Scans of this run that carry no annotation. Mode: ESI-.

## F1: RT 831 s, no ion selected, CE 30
59.0123:100
92.9323:48
94.9256:23
100.9287:31
101.0198:24
110.8991:24
112.9829:28
118.9276:24
127.0024:64
141.0183:64

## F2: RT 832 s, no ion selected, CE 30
59.0125:100
92.9247:55
94.9275:32
100.9310:28
101.0210:23
102.9574:51
108.9015:32
112.9878:42
126.9958:64
141.0165:92

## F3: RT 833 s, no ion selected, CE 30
59.0135:100
92.9289:47
94.9292:35
100.9281:21
102.9566:35
112.9857:32
127.0002:29
128.9605:18
139.1105:18
141.0168:21

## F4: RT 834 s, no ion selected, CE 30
59.0144:100
92.9299:33
94.9241:32
100.9397:15
102.9546:21
108.9029:15
110.8973:26
112.9855:15
127.0036:20
141.0191:24

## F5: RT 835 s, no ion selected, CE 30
59.0136:100
92.9285:53
94.9220:24
100.9342:15
101.0239:12
108.9034:22
110.8992:22
112.9825:28
126.9984:34
141.0129:25

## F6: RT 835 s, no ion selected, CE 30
59.0138:100
92.9290:69
94.9258:42
100.9320:30
108.8955:27
110.9013:40
112.9879:35
127.0039:31
128.9588:27
141.0217:38

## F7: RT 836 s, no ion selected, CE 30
59.0143:100
92.9303:60
94.9263:42
100.9334:54
101.0306:36
102.9585:66
108.9023:36
112.9896:54
126.9983:48
189.0625:42

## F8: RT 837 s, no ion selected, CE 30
59.0170:100
92.9295:62
94.9288:43
100.9324:24
101.0270:24
102.9550:29
108.9019:29
110.8950:33
127.0015:33
191.0381:33

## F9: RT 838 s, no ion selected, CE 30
59.0174:100
92.9262:31
94.9264:15
100.9315:27
101.0221:17
102.9546:37
110.8970:19
112.9828:35
126.9930:29
141.0173:32

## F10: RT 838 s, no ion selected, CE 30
59.0155:100
92.9310:60
94.9249:47
100.9279:40
101.0332:35
102.9504:25
108.9002:45
110.8950:27
112.9840:30
141.0193:30

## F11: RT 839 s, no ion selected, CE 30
59.0142:100
92.9249:48
94.9273:48
108.9033:32
110.9013:28
112.9806:32
127.0065:27
141.0138:17
160.8496:20
217.0442:36

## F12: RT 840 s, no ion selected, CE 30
59.0161:91
70.9483:36
89.0208:27
92.9278:100
94.9243:57
100.9301:50
101.0248:23
102.9551:29
141.0228:27
217.0448:27

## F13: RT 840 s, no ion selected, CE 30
59.0167:100
92.9277:54
94.9253:50
100.9336:38
108.9035:38
112.9917:27
126.9961:27
141.0188:39
156.1010:31
193.0852:72

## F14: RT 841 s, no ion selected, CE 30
59.0132:100
89.0266:32
92.9297:92
94.9285:60
100.9364:46
102.9511:41
110.8986:32
112.9843:37
156.1032:32
193.0872:60

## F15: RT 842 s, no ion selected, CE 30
59.0124:100
92.9276:81
94.9280:52
108.9049:62
110.8993:50
141.0167:50
156.0989:100
162.8479:38
193.0854:75
391.1244:44

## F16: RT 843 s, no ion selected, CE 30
59.0168:100
92.9272:94
94.9231:50
100.9364:28
108.9081:52
110.9012:38
112.9888:42
156.0964:55
193.0875:97
219.0358:33

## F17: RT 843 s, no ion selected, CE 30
59.0150:100
92.9262:42
100.9407:21
108.8966:26
110.8921:28
112.9892:33
126.9947:21
156.1015:24
193.0888:27
217.0424:33

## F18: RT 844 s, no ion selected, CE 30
59.0155:86
89.0212:29
92.9288:100
94.9243:61
100.9289:36
102.9586:25
108.9043:25
110.9015:25
156.0991:50
217.0462:54

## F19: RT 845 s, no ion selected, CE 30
59.0155:81
70.9491:26
92.9286:100
94.9252:42
100.9366:32
108.9000:45
110.8977:38
112.9852:35
118.9300:26
217.0489:35

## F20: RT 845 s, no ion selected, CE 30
59.0145:100
92.9310:85
94.9242:37
100.0373:25
100.9282:26
108.9019:22
110.8992:22
112.9777:22
156.1078:26
217.0382:30

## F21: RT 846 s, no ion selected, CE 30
59.0143:100
72.9429:25
87.0534:22
94.9247:51
100.9301:40
108.8994:25
141.0225:32
157.1367:36
200.0945:25
217.0518:25

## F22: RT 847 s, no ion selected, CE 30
59.0141:100
92.9283:64
94.9275:36
100.9304:48
101.0208:33
110.9021:36
112.9867:32
141.0152:28
157.1374:46
217.0477:44

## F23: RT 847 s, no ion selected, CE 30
59.0139:100
87.0518:39
92.9272:71
94.9276:57
100.9316:61
101.0240:35
112.9849:43
141.0138:37
157.1271:50
209.0776:65

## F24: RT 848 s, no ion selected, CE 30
59.0148:100
70.9478:29
92.9285:50
94.9264:38
100.9311:33
108.9016:42
112.9802:33
157.1345:33
209.0816:54
217.0443:29

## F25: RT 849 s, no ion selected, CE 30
59.0131:100
70.9470:47
72.9464:53
78.9603:42
92.9279:95
94.9274:47
100.9323:39
101.0244:32
141.0103:32
217.0493:47

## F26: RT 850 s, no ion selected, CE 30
59.0148:100
70.9446:50
92.9285:62
94.9245:46
100.9359:42
102.9595:23
108.9027:35
110.8988:38
112.9843:46
217.0490:33

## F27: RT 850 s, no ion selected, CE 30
59.0137:91
72.9460:30
78.9593:69
92.9257:52
101.0262:30
170.1566:30
209.0876:43
217.0492:39
435.1000:100
436.1143:30

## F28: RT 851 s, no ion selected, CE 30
59.0148:61
78.9587:39
92.9310:29
94.9224:21
100.9326:31
141.0226:20
223.1445:16
241.0148:18
435.1121:100
436.1127:20

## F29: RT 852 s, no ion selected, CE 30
59.0148:34
70.9462:14
78.9605:48
92.9244:33
94.9216:16
100.9346:18
108.9039:20
200.1247:15
218.9892:42
435.1045:100

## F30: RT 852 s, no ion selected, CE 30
59.0141:66
78.9583:65
92.9251:35
94.9271:38
101.0254:35
108.8994:32
110.9007:24
217.0393:24
218.9830:71
435.1024:100

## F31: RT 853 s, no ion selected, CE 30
59.0158:75
78.9582:58
92.9295:55
94.9258:67
100.9322:35
108.9059:38
112.9861:46
200.1220:36
218.9832:71
435.1115:100

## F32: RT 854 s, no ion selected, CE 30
59.0123:100
92.9289:100
94.9279:57
100.9333:48
101.0208:70
110.9003:43
112.9871:52
198.1511:65
218.9890:51
435.1057:83

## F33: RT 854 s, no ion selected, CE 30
59.0140:79
78.9628:42
92.9283:60
94.9255:71
101.0299:42
112.9856:46
125.0622:33
198.1482:100
217.0395:33
435.1040:38

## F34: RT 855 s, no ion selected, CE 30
59.0134:41
92.9309:35
94.9200:24
97.0638:19
99.0823:19
101.0267:32
108.9045:24
125.0610:18
159.0439:25
198.1498:100

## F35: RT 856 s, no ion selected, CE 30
59.0160:49
73.0275:43
92.9295:48
94.9238:23
99.0799:28
101.0224:54
108.9051:21
112.9884:19
159.0438:59
198.1516:100

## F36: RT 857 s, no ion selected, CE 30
59.0141:30
70.9462:15
73.0290:100
92.9286:23
94.9264:17
100.9336:13
101.0259:81
159.0440:84
198.1475:60
200.1096:17

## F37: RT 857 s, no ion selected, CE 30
59.0138:19
73.0291:100
92.9272:18
101.0237:58
110.8956:10
159.0424:53
198.1535:17
217.0382:10
317.0827:11
324.1833:9

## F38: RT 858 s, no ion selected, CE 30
59.0143:14
70.9481:11
73.0298:100
74.0305:16
78.9577:10
94.9259:13
96.9681:23
101.0217:47
159.0456:50
198.1444:14

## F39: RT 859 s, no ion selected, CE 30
59.0147:24
73.0298:100
74.0264:15
92.9291:20
96.9675:83
101.0242:40
126.0902:15
159.0447:80
198.1569:17
299.2366:16

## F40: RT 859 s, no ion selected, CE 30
59.0142:36
73.0305:71
78.9613:27
92.9257:26
94.9252:21
96.9702:100
100.9320:16
101.0234:47
159.0471:75
219.0593:15

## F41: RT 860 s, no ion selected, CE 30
59.0159:27
73.0306:48
78.9588:27
92.9308:35
96.9702:100
100.9339:28
101.0246:27
159.0470:77
217.0531:33
240.1600:38

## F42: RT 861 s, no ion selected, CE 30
59.0137:67
73.0302:57
78.9568:33
92.9274:52
94.9259:44
96.9673:87
101.0210:33
159.0430:100
240.1633:87
377.2019:41

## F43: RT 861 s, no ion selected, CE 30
59.0146:44
73.0301:29
92.9260:29
94.9286:33
96.9686:55
108.8992:31
112.9857:51
159.0437:78
213.1422:31
240.1583:100

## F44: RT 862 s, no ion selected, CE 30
59.0133:61
92.9281:57
94.9263:37
96.9706:29
100.9356:51
101.0254:31
112.9853:42
159.0434:80
217.0453:29
240.1653:100

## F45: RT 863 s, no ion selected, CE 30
59.0134:70
92.9314:100
94.9276:59
96.9707:52
101.0235:74
112.9808:63
159.0430:50
217.0468:57
224.1642:47
240.1624:84

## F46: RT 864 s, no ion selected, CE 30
59.0147:95
92.9306:90
100.9389:48
112.9870:80
128.0306:81
156.1053:52
159.0425:100
180.1311:51
217.0544:62
224.1695:62

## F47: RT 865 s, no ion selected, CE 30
59.0145:100
92.9281:82
100.9364:100
101.0304:94
156.1032:82
209.1514:88
219.0309:76
224.1441:60
313.1710:71
377.2132:100

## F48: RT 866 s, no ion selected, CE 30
59.0128:58
72.9960:62
79.9563:71
92.9274:57
112.9849:76
208.1001:76
209.0789:70
209.1538:100
313.1763:62
377.1985:67

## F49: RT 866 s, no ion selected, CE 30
59.0152:40
72.9923:76
79.9570:66
108.0205:60
112.9843:31
208.1005:100
209.0844:69
209.1567:49
288.1070:32
377.1981:39

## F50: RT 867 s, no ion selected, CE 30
59.0159:30
72.9941:46
79.9554:84
108.0245:46
112.9837:32
208.1044:100
209.0804:65
209.1538:30
254.1791:67
268.9816:43

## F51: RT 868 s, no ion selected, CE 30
59.0162:36
79.9595:74
100.9349:28
108.0190:24
208.1031:81
209.0857:55
254.1783:100
268.9885:36
316.9119:26
318.9039:28

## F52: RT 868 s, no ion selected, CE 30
59.0159:53
79.9533:36
101.0221:26
108.0227:34
112.9808:44
195.1234:34
208.1029:85
209.0802:44
254.1754:100
268.9891:49

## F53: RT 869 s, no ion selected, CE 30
59.0128:33
92.9268:45
128.0340:33
208.0987:53
209.0857:37
209.1545:100
241.1778:33
254.1794:85
268.9808:33
347.2461:36

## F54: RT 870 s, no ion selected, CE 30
59.0146:23
96.9635:11
100.9305:11
101.0257:15
112.9890:16
128.0374:12
181.1604:12
209.1546:100
210.1604:22
254.1756:13

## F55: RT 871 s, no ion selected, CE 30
59.0130:24
78.9590:18
92.9301:15
112.9858:18
208.1158:13
209.1527:100
210.1657:20
227.1174:11
253.1486:15
254.1638:11

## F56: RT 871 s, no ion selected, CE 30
78.9612:21
94.9267:14
96.9697:37
112.9873:20
156.1061:27
183.1411:17
209.1539:100
210.1538:20
253.1453:20
479.2953:20

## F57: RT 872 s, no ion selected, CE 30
59.0117:28
78.9609:29
92.9339:23
96.9689:36
101.0283:22
156.1008:67
183.1385:25
209.1497:100
210.1605:35
329.2356:38

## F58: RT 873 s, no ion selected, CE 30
59.0154:35
78.9607:45
92.9291:60
96.9693:51
141.0881:52
156.1051:73
187.1344:58
209.1523:100
329.2348:67
585.2794:42

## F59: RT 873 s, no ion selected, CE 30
59.0144:56
78.9601:37
92.9277:41
96.9699:57
128.0347:37
141.0897:75
143.1024:42
187.1299:100
209.1439:61
329.2365:63

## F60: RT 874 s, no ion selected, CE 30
59.0161:100
78.9623:63
92.9265:85
128.0335:87
141.0844:63
143.1059:83
187.1334:92
193.0919:51
209.1566:57
329.2473:90

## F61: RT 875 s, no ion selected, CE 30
59.0154:56
92.9327:33
102.0547:35
128.0361:48
141.0937:32
143.1077:100
187.1346:44
316.1502:39
318.9835:36
329.2396:57

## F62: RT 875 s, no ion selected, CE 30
59.0151:69
78.9596:46
92.9299:73
94.9267:61
112.9843:49
128.0329:85
143.1064:100
171.1320:43
329.2350:61
413.3007:48

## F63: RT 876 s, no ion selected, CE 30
59.0160:42
92.9270:51
100.9341:28
143.1075:44
207.1394:47
297.0449:26
318.9830:26
329.2317:100
415.3105:29
417.3252:28

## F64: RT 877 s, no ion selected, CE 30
59.0161:21
92.9318:29
94.9275:27
100.9342:23
143.1054:26
156.1024:32
221.1534:45
236.1077:30
329.2351:100
415.3033:29

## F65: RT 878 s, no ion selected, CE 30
156.1028:15
209.1466:12
220.1448:35
221.1544:100
222.1539:17
236.1058:81
293.1779:22
329.2368:56
330.2422:14
415.3029:15

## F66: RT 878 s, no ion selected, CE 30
92.9269:8
209.1593:9
220.1450:31
221.1539:100
222.1570:19
223.0297:11
236.1074:95
237.1125:14
293.1778:27
329.2372:30

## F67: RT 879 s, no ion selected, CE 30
92.9294:9
209.1536:13
220.1462:30
221.1547:100
222.1577:13
223.0304:19
236.1066:82
237.1069:16
293.1727:19
329.2337:22

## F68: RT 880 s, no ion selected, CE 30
209.1563:15
220.1455:41
221.1549:100
222.1581:17
223.0268:27
236.1058:79
237.1087:13
293.1767:25
329.2352:22
449.1570:16

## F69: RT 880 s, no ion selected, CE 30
92.0247:46
128.0332:30
197.1505:32
220.1435:29
221.1539:99
223.0283:48
236.1081:100
293.1788:39
329.2359:34
449.1530:84

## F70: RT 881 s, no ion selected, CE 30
92.0271:49
102.0580:40
128.0379:53
195.1409:45
197.1518:52
221.1497:66
223.0291:38
236.1081:68
326.2033:42
449.1555:100

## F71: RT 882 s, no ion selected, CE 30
92.0295:34
92.9281:32
102.0574:44
128.0336:100
195.1369:27
197.1534:50
221.1570:27
236.1031:30
326.1963:49
449.1519:95

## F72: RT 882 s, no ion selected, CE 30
78.9581:22
92.9234:24
102.0548:39
128.0334:42
130.9451:22
195.1500:30
197.1555:55
282.2080:22
326.1985:40
449.1539:100

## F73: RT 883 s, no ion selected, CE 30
92.9278:19
100.9341:24
102.0571:28
128.0359:34
197.1534:24
213.1492:19
326.2014:19
345.2693:34
447.1415:18
449.1493:100

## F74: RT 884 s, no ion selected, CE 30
59.0136:25
100.9350:22
128.0352:20
329.2321:22
343.2500:14
345.2627:38
385.1925:17
447.1439:15
449.1516:100
450.1494:15

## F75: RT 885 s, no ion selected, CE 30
92.9291:24
100.9344:33
128.0351:31
130.9427:25
134.0389:22
329.2318:93
343.2440:25
345.2655:52
418.9672:22
449.1475:100

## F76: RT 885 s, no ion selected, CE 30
100.9335:16
102.0565:50
128.0338:100
130.9453:16
199.1703:67
240.2359:17
284.2194:31
328.2123:76
329.2315:48
449.1454:22

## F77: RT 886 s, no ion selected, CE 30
102.0555:57
128.0355:100
146.0430:16
199.1711:92
200.1773:14
240.2361:25
284.2236:24
310.2028:17
328.2139:86
329.2236:42

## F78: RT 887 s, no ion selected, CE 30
102.0558:51
128.0345:100
146.0454:14
198.1796:15
199.1703:86
240.2313:21
284.2219:35
310.2017:12
328.2120:97
329.2240:29

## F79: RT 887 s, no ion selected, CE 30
102.0549:51
128.0350:98
146.0463:14
198.1844:12
199.1680:90
240.2273:26
284.2259:34
310.2013:14
328.2108:100
329.2262:34

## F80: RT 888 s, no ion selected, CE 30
100.9344:18
102.0546:58
128.0342:100
198.1705:20
199.1705:89
205.1556:16
249.1495:18
284.2261:33
328.2122:86
329.2300:49

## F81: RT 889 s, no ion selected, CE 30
100.9331:31
102.0550:44
128.0343:100
130.9418:26
199.1709:83
205.1578:40
249.1491:43
284.2231:29
328.2096:78
329.2284:44

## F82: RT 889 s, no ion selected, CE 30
59.0157:33
100.9337:68
102.0570:42
128.0336:84
130.9414:49
199.1718:59
205.1598:65
249.1491:100
328.2089:49
329.2291:48

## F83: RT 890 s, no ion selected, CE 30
59.0162:39
100.9326:94
102.0550:48
128.0343:100
130.9431:68
205.1581:68
225.1848:70
249.1474:93
329.2255:41
354.2307:50

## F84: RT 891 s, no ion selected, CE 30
92.9280:28
100.9344:100
128.0338:73
130.9422:61
205.1601:39
225.1858:57
249.1539:51
313.2411:36
354.2280:60
421.1609:48

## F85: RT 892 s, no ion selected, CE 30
74.0248:25
92.9292:21
99.9273:22
100.9341:100
128.0353:31
130.9436:71
134.8932:26
225.1851:28
354.2272:29
421.1527:47

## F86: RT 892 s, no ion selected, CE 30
92.9278:24
99.9254:23
100.9328:99
128.0344:38
130.9433:100
134.8959:41
269.2052:31
313.2353:22
354.2308:24
421.1518:57

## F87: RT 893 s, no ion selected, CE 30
91.0225:19
92.9273:16
96.9597:31
99.9254:19
100.9331:100
130.9459:64
134.8916:21
265.1489:80
269.2099:34
421.1523:28

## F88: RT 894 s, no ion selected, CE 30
91.0215:19
92.9310:14
96.9603:41
99.9264:19
100.9348:68
130.9442:58
134.8921:20
253.2102:13
265.1479:100
269.2159:28

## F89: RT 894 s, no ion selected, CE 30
91.0209:14
92.9292:16
96.9585:35
99.9263:18
100.9337:79
130.9425:42
134.8937:19
171.1372:15
265.1495:100
269.2075:18

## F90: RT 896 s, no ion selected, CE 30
92.9308:14
96.9591:20
99.9252:17
100.9340:100
130.9438:64
134.8938:20
171.1376:22
265.1467:33
315.2563:76
373.2365:18

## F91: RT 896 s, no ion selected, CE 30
99.9278:27
100.9340:100
130.9428:61
152.9947:32
277.1893:25
309.1744:34
315.2560:50
373.2371:28
417.2317:24
569.2745:55

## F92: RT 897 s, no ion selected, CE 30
99.9253:23
100.9349:100
130.9445:51
152.9931:37
253.2158:25
309.1721:48
315.2506:29
373.2418:28
569.2736:98
570.2753:31

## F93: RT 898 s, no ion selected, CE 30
99.9251:21
100.9347:79
130.9461:45
152.9958:41
253.2147:25
309.1770:40
311.1720:31
325.1852:22
569.2774:100
570.2764:28

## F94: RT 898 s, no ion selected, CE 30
99.9257:29
100.9339:89
130.9435:66
134.8950:27
152.9951:43
253.2124:30
311.1739:29
353.1999:39
569.2751:100
570.2738:34

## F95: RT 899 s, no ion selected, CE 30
99.9271:30
100.9337:100
130.9437:51
134.8942:32
152.9939:50
253.2171:35
353.2014:40
421.2264:33
569.2747:75
595.2905:82

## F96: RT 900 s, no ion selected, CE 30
100.9341:75
130.9440:52
152.9956:52
279.2312:28
397.2246:29
421.2264:23
569.2773:27
595.2910:100
596.2958:23
714.5139:23

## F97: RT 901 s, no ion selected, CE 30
100.9329:78
130.9453:65
134.8946:24
152.9965:53
221.1513:26
279.2328:32
293.1765:45
325.1871:33
595.2891:100
596.2974:27

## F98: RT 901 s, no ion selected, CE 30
100.9343:100
130.9441:68
134.8945:30
152.9969:36
221.1551:46
253.2192:25
279.2384:28
293.1791:49
325.1807:47
595.2915:82

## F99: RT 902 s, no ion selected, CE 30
100.9326:100
130.9442:66
134.8924:27
152.9949:34
221.1546:45
293.1794:27
325.1846:47
399.2235:30
595.2859:54
714.5117:41

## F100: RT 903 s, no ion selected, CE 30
59.0149:24
99.9293:23
100.9340:100
130.9444:70
152.9940:42
199.1701:83
221.1565:23
305.2144:31
337.2852:24
714.5007:26

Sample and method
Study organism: Drosophila melanogaster
Mass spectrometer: Waters Xevo QTofMS
Sample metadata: age: 7 days; straine: w1118; organism: Drosophila melanogaster
Title: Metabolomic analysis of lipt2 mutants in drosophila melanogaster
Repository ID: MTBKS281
